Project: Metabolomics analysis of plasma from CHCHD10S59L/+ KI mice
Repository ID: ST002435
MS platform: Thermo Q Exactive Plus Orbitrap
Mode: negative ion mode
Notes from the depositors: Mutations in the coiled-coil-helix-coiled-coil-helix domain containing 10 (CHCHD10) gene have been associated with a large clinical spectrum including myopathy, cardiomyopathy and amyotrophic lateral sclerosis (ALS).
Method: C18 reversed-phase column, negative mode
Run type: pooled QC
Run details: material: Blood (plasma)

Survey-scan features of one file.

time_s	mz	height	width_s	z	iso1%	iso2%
776	100.932	2.1e5	19	-	-	-
776	378.242	1.9e5	8	-	-	-
777	586.316	9.6e5	7	1	32	-
777	540.332	1.7e5	16	-	-	-
777	279.164	2.5e5	22	-	-	-
777	114.989	2.1e5	14	-	-	-
777	100.925	3.5e5	6	-	-	-
778	399.276	5.5e5	4	1	21	-
778	545.276	3.9e5	5	-	-	-
778	483.381	2.8e5	3	1	21	-
778	568.257	2.1e5	6	1	30	-
778	321.148	5.4e5	13	-	-	-
778	328.904	3.9e5	47	-	-	-
778	563.319	2.0e5	7	-	-	-
778	90.932	3.6e5	57	-	-	-
779	114.933	6.7e5	5	-	-	-
779	385.260	2.9e5	4	1	24	-
779	562.316	7.4e5	7	-	-	-
780	582.882	5.1e5	43	1	15	-
780	372.902	2.9e5	45	-	-	-
780	650.869	2.9e5	43	1	19	-
781	440.890	3.5e5	45	-	-	-
781	489.176	3.0e5	19	1	22	-
781	260.917	2.2e5	37	-	-	-
781	260.902	1.7e5	41	-	-	-
781	146.960	6.6e5	50	-	-	-
781	145.050	3.3e5	5	-	-	-
781	293.213	2.1e5	3	-	-	-
781	158.978	9.1e5	185	-	-	-
781	317.952	1.9e5	45	-	-	-
782	496.275	1.7e5	9	1	32	-
782	644.852	1.8e5	36	-	-	-
783	343.228	2.5e5	3	1	30	-
783	317.213	3.9e5	3	1	23	-
783	342.873	2.0e5	34	-	-	-
784	284.224	3.3e5	4	1	23	-
784	325.200	2.9e5	3	1	15	-
784	576.865	2.4e5	34	-	-	-
784	379.922	1.8e5	42	-	-	-
785	540.322	2.7e5	6	-	-	-
785	491.266	2.0e5	3	1	34	-
785	304.914	5.3e5	47	-	-	-
785	238.932	2.3e5	47	-	-	-
785	113.988	6.1e5	173	-	-	-
785	175.959	4.7e5	175	-	-	-
785	396.892	3.8e5	44	-	-	-
785	742.279	1.8e5	6	-	-	-
785	323.107	1.6e5	10	-	-	-
785	398.887	1.6e5	41	-	-	-
786	452.924	9.2e5	44	1	11	-
786	606.304	8.5e5	8	1	34	7
786	114.933	7.3e5	5	-	-	-
786	520.911	5.7e5	44	1	14	-
786	198.931	4.4e5	41	-	-	-
786	674.291	3.9e5	7	-	-	-
786	362.942	2.5e5	45	-	-	-
786	403.208	2.4e5	3	1	27	-
786	176.960	1.8e5	49	-	-	-
786	335.221	7.7e5	3	1	19	-
786	192.928	5.1e5	142	-	-	-
786	100.925	3.9e5	11	-	-	-
786	306.920	2.4e5	44	-	-	-
786	345.244	1.7e5	2	-	-	-
786	446.907	1.1e6	44	-	-	-
786	131.943	8.4e5	20	-	-	-
786	508.877	2.7e5	42	-	-	-
786	249.964	2.1e5	47	-	-	-
786	114.989	1.9e5	3	-	-	-
786	321.244	1.8e5	2	-	-	-
786	297.244	1.0e6	6	-	-	-
786	514.894	6.9e5	45	-	-	-
787	421.281	1.6e5	3	-	-	-
787	271.228	3.3e5	7	-	-	-
787	246.887	1.8e5	33	-	-	-
787	298.247	2.2e5	6	-	-	-
788	279.128	1.8e5	10	-	-	-
788	118.926	4.8e5	60	-	-	-
788	115.932	2.6e5	5	-	-	-
790	632.319	9.4e5	7	1	31	8
790	700.307	3.8e5	6	1	42	-
790	421.258	3.8e5	3	1	27	-
790	337.200	3.4e5	3	1	21	-
790	613.335	2.7e5	6	-	-	-
790	768.295	1.8e5	6	1	47	-
791	319.228	1.8e5	6	-	-	-
792	341.213	2.0e5	3	-	-	-
792	367.247	2.2e5	6	-	-	-
793	514.285	7.9e5	7	1	30	-
793	193.090	2.1e5	11	-	-	-
793	114.989	1.9e5	20	-	-	-
793	415.271	1.7e5	3	-	-	-
793	398.230	6.5e5	24	-	-	-
793	567.281	2.4e5	5	-	-	-
793	243.197	4.0e5	15	-	-	-
793	634.265	2.2e5	7	-	-	-
793	524.279	6.4e5	3	1	33	8
793	476.279	5.6e5	3	1	30	-
794	566.278	7.2e5	7	-	-	-
794	401.208	1.8e5	3	-	-	-
794	500.279	6.0e5	3	1	28	-
794	413.291	4.5e5	5	1	34	-
794	184.915	3.7e5	44	-	-	-
794	594.303	1.6e5	6	-	-	-
794	526.316	8.1e5	8	-	-	-
794	333.221	6.7e5	6	1	18	-
794	588.899	3.5e5	44	-	-	-
795	457.333	3.7e5	3	1	24	-
795	407.281	7.0e5	3	1	29	-
795	295.228	5.0e5	3	1	26	-
795	178.948	3.2e5	138	-	-	-
795	527.319	2.7e5	6	1	23	-
795	249.150	1.8e5	3	-	-	-
795	443.350	3.5e5	4	1	28	-
796	342.172	6.6e5	2	1	21	-
796	294.954	2.6e5	45	-	-	-
796	500.297	1.7e5	7	-	-	-
797	114.933	7.8e5	5	-	-	-
797	465.214	3.8e5	21	-	-	-
797	656.886	2.1e5	4	-	-	-
797	347.260	1.9e5	3	-	-	-
797	401.255	1.7e5	3	1	35	-
797	100.932	2.2e5	19	-	-	-
797	580.257	1.8e5	7	-	-	-
797	100.925	3.9e5	11	-	-	-
797	325.170	1.8e5	10	-	-	-
797	718.857	1.8e5	36	-	-	-
797	712.406	2.9e5	4	1	37	-
798	186.113	7.4e5	3	1	10	-
798	117.924	4.6e5	37	-	-	-
798	351.203	3.3e5	3	1	23	-
798	133.923	1.7e5	28	-	-	-
798	358.261	1.7e5	4	-	-	-
798	145.050	6.3e5	2	-	-	-
798	748.307	3.6e5	6	1	35	-
798	509.241	1.7e5	23	-	-	-
799	680.319	9.4e5	6	1	40	-
799	496.275	5.0e5	7	-	-	-
799	209.085	2.6e5	10	-	-	-
799	724.307	4.6e5	8	1	41	14
799	342.114	1.9e5	3	-	-	-
800	145.050	6.7e5	3	-	-	-
800	497.277	1.8e5	5	-	-	-
800	528.310	1.7e5	5	-	-	-
800	313.112	1.7e5	3	-	-	-
800	578.303	1.6e5	6	1	42	-
800	830.266	2.3e5	9	-	-	-
800	657.323	5.5e5	7	1	25	-
800	792.294	2.3e5	5	1	34	-
800	651.280	1.8e5	8	-	-	-
800	256.156	2.7e5	6	-	-	-
800	519.252	2.0e5	3	1	37	-
800	252.074	1.7e5	7	-	-	-
801	637.265	2.1e5	7	-	-	-
801	224.129	2.9e5	7	-	-	-
801	768.294	7.4e5	10	1	39	13
801	694.290	5.3e5	7	1	29	-
801	415.271	5.1e5	3	-	-	-
801	622.291	2.3e5	6	1	43	44
802	504.310	7.8e5	7	1	32	-
802	437.291	6.3e5	3	1	31	-
802	650.278	4.4e5	7	-	-	-
802	762.278	4.1e5	7	-	-	-
802	554.303	6.6e5	7	1	32	35
802	567.340	4.7e5	7	1	15	-
802	535.292	4.9e5	3	1	32	-
802	511.292	4.6e5	3	1	31	-
803	487.292	8.1e5	3	1	29	-
803	636.262	4.8e5	8	-	-	-
803	836.282	3.2e5	9	-	-	-
803	442.257	2.9e5	24	-	-	-
803	100.932	2.3e5	2	-	-	-
803	297.244	7.7e5	4	-	-	-
803	634.325	4.9e5	9	1	17	-
804	530.304	2.2e5	5	-	-	-
804	159.946	1.6e5	7	-	-	-
804	612.262	1.6e5	6	1	44	-
804	387.157	3.2e5	3	1	31	-
804	494.259	1.8e5	8	-	-	-
805	670.290	1.7e5	7	-	-	-
805	114.933	7.3e5	7	-	-	-
806	500.285	2.1e5	7	-	-	-
806	463.292	4.4e5	3	1	25	-
806	480.310	2.0e5	7	-	-	-
807	566.278	6.4e5	7	1	34	-
807	634.266	2.4e5	7	-	-	-
807	738.422	2.2e5	6	1	52	-
807	97.930	1.9e5	46	-	-	-
807	283.228	1.5e5	5	-	-	-
807	327.255	8.2e5	3	1	22	-
807	146.997	2.0e5	11	-	-	-
807	339.216	6.9e5	3	1	19	-
807	349.237	2.2e5	3	-	-	-
808	452.279	6.4e5	3	-	-	-
808	430.290	3.4e5	3	-	-	-
808	100.925	4.1e5	16	-	-	-
808	485.280	5.4e5	19	-	-	-
808	545.276	3.5e5	3	-	-	-
808	423.276	2.8e5	3	-	-	-
808	100.932	2.5e5	6	-	-	-
808	407.203	2.2e5	3	-	-	-
808	421.297	5.8e5	3	1	27	-
808	295.228	2.1e5	3	-	-	-
808	367.190	1.8e5	3	-	-	-
809	114.989	1.7e5	6	-	-	-
809	552.332	5.1e5	8	-	-	-
809	279.128	1.9e5	7	-	-	-
809	342.873	1.8e5	10	-	-	-
809	650.869	2.6e5	9	1	17	-
809	529.306	2.6e5	11	-	-	-
810	238.932	1.9e5	8	-	-	-
810	413.292	1.9e5	3	-	-	-
810	582.882	4.1e5	9	-	-	-
811	718.857	1.7e5	7	-	-	-
811	337.239	1.7e5	3	-	-	-
811	114.933	7.9e5	22	-	-	-
811	306.920	1.8e5	9	-	-	-
811	260.902	1.6e5	13	-	-	-
812	299.260	2.5e5	3	1	29	-
812	588.898	2.8e5	7	-	-	-
812	656.886	1.9e5	6	-	-	-
812	287.223	2.2e5	3	-	-	-
812	100.932	2.5e5	5	-	-	-
812	508.877	2.3e5	7	-	-	-
812	281.143	1.7e5	9	-	-	-
813	564.263	2.4e5	5	1	39	-
813	283.228	2.3e5	3	-	-	-
814	451.307	2.3e5	3	1	38	-
814	421.227	3.3e5	22	-	-	-
814	257.212	2.7e5	24	-	-	-
814	614.348	2.3e5	5	1	45	-
815	738.277	5.4e5	13	-	-	-
815	379.235	4.3e5	7	1	31	-
815	323.260	2.7e5	2	-	-	-
815	608.358	7.2e5	7	-	-	-
815	678.312	2.7e5	12	-	-	-
815	119.034	3.5e5	107	-	-	-
815	688.263	1.7e5	7	-	-	-
815	813.285	1.7e5	13	-	-	-
815	333.229	1.5e5	6	-	-	-
816	531.307	3.3e5	9	-	-	-
816	612.262	9.5e5	10	-	-	-
816	543.340	8.8e5	7	-	-	-
816	269.188	1.7e5	13	-	-	-
816	255.233	2.5e5	6	-	-	-
817	463.292	9.5e5	3	1	26	-
817	680.250	2.6e5	12	1	59	-
817	694.265	2.4e5	10	1	53	-
817	313.275	1.8e5	3	-	-	-
817	671.398	1.6e5	3	-	-	-
817	666.278	1.6e5	9	-	-	-
817	626.277	1.1e6	8	1	35	-
817	670.290	1.0e6	9	1	29	-
817	532.299	4.6e5	7	1	26	-
817	613.265	3.9e5	9	-	-	-
817	598.291	3.1e5	12	1	47	-
817	407.284	1.9e5	5	-	-	-
817	399.276	1.8e5	3	-	-	-
817	744.295	1.1e6	14	-	-	-
817	224.129	3.9e5	8	1	15	-
817	100.932	2.0e5	3	-	-	-
817	609.361	2.5e5	5	-	-	-
817	595.346	2.3e5	11	-	-	-
818	670.396	3.6e5	5	-	-	-
818	806.503	1.8e5	9	-	-	-
818	171.946	2.0e5	7	-	-	-
819	89.023	1.0e6	5	-	-	-
819	256.156	4.3e5	9	-	-	-
819	739.281	1.9e5	8	-	-	-
819	100.932	1.8e5	4	-	-	-
819	594.342	5.8e5	11	-	-	-
819	84.989	5.0e5	161	-	-	-
819	173.925	5.2e5	43	-	-	-
819	539.418	2.8e5	2	-	-	-
820	478.294	3.0e5	3	1	38	-
820	812.282	4.7e5	14	-	-	-
820	806.265	3.5e5	9	-	-	-
820	342.265	2.3e5	3	-	-	-
820	71.012	2.0e5	41	-	-	-
820	510.254	1.7e5	8	-	-	-
820	745.298	3.8e5	14	-	-	-
820	299.260	3.0e5	3	1	24	-
821	351.255	1.8e5	4	1	25	-
821	471.381	1.1e6	2	1	26	-
821	658.334	2.9e5	8	1	39	-
821	431.318	1.6e5	3	1	30	-
822	297.244	6.8e5	4	1	22	-
822	557.327	5.3e5	3	1	36	12
822	344.281	2.8e5	3	1	27	-
822	356.130	3.7e5	5	-	-	-
822	443.302	3.6e5	6	1	24	-
822	414.136	2.6e5	4	1	33	-
822	100.932	2.0e5	2	-	-	-
823	295.189	7.8e5	2	1	18	-
823	584.357	2.6e5	7	-	-	-
823	493.135	2.0e5	3	-	-	-
823	524.408	1.6e5	2	-	-	-
823	357.160	3.5e5	3	1	16	-
823	431.164	2.9e5	3	-	-	-
823	425.148	2.8e5	3	1	20	-
823	375.133	1.7e5	3	-	-	-
823	227.201	6.3e5	3	1	15	-
823	363.177	2.8e5	3	-	-	-
823	561.122	2.1e5	3	-	-	-
823	328.129	1.9e5	4	-	-	-
824	512.269	5.3e5	8	-	-	-
824	224.185	2.0e5	12	-	-	-
824	429.302	1.6e5	2	-	-	-
825	445.297	5.8e5	3	1	33	-
825	313.239	3.9e5	3	-	-	-
825	399.276	2.5e5	4	1	38	-
825	435.312	7.3e5	3	1	29	-
825	503.300	1.6e5	3	-	-	-
826	367.247	2.7e5	2	-	-	-
827	313.165	2.6e5	20	1	22	-
827	498.291	6.5e5	7	1	30	-
827	341.270	2.4e5	3	-	-	-
827	286.247	1.7e5	4	-	-	-
827	401.143	1.6e5	3	-	-	-
827	100.932	2.2e5	5	-	-	-
827	369.205	4.1e5	2	-	-	-
828	285.244	7.9e5	4	-	-	-
828	634.372	2.1e5	5	-	-	-
828	345.205	2.0e5	3	-	-	-
828	278.221	1.7e5	3	-	-	-
828	437.291	1.7e5	3	-	-	-
828	489.308	3.4e5	4	1	34	-
828	443.302	3.0e5	3	1	27	-
828	419.302	5.9e5	2	1	25	-
828	335.260	3.8e5	3	1	26	-
828	666.400	2.7e5	5	1	41	-
828	114.989	2.2e5	18	-	-	-
828	455.317	2.1e5	3	1	35	-
829	506.325	5.6e5	7	1	29	-
829	277.218	8.2e5	3	-	-	-
830	377.143	2.3e5	5	-	-	-
830	114.933	6.7e5	3	-	-	-
830	770.310	6.7e5	8	-	-	-
830	556.318	3.9e5	8	1	34	37
830	312.255	3.7e5	3	-	-	-
830	624.306	1.6e5	6	-	-	-
831	767.244	8.8e5	2	1	45	17
831	652.293	3.5e5	7	1	41	-
831	638.278	3.6e5	7	-	-	-
831	90.932	2.9e5	36	-	-	-
831	671.269	1.7e5	3	-	-	-
831	696.305	3.8e5	7	-	-	-
831	184.915	3.3e5	10	-	-	-
831	764.293	3.0e5	7	-	-	-
831	771.313	2.7e5	6	-	-	-
831	832.281	1.6e5	7	1	50	-
831	838.298	2.7e5	8	-	-	-
831	650.869	1.9e5	14	-	-	-
832	520.911	4.1e5	18	-	-	-
832	636.340	3.5e5	7	-	-	-
832	115.932	2.7e5	2	-	-	-
832	639.279	1.6e5	7	1	29	-
832	421.297	2.9e5	3	1	25	-
832	75.007	2.7e5	25	-	-	-
832	171.102	2.6e5	3	-	-	-
832	372.902	2.1e5	20	-	-	-
833	452.924	6.4e5	18	-	-	-
833	514.894	5.0e5	13	1	10	-
833	100.925	4.5e5	16	-	-	-
833	650.405	4.3e5	5	1	36	-
833	173.925	4.1e5	7	-	-	-
833	508.877	1.8e5	5	-	-	-
833	565.384	3.4e5	3	-	-	-
833	496.275	3.1e5	9	-	-	-
834	100.932	2.6e5	9	-	-	-
834	396.891	2.5e5	19	-	-	-
834	830.593	1.8e5	11	1	58	-
834	326.271	3.6e5	3	1	18	-
835	157.086	1.5e5	3	-	-	-
835	529.282	7.8e5	3	-	-	-
835	321.205	3.4e5	3	-	-	-
835	389.193	2.7e5	3	-	-	-
835	449.328	4.9e5	5	-	-	-
835	383.176	3.1e5	3	-	-	-
835	451.163	2.0e5	5	1	24	-
835	457.181	1.9e5	3	-	-	-
836	297.244	4.7e5	3	1	24	-
836	325.148	2.3e5	13	-	-	-
836	382.146	3.9e5	5	-	-	-
836	682.431	3.5e5	3	1	39	-
836	440.151	2.1e5	3	-	-	-
837	450.332	1.5e5	4	-	-	-
838	712.442	2.3e5	3	-	-	-
838	584.278	8.0e5	2	-	-	-
838	118.932	2.3e5	6	-	-	-
839	241.217	6.6e5	2	1	18	-
839	512.269	2.1e5	7	-	-	-
839	253.217	1.1e6	2	1	23	-
839	101.923	3.7e5	3	-	-	-
839	97.930	3.7e5	4	-	-	-
839	325.169	1.7e5	3	-	-	-
839	317.951	1.6e5	2	-	-	-
839	89.023	1.0e6	53	-	-	-
839	391.289	6.8e5	5	-	-	-
839	309.175	4.8e5	4	-	-	-
839	61.987	4.0e5	3	-	-	-
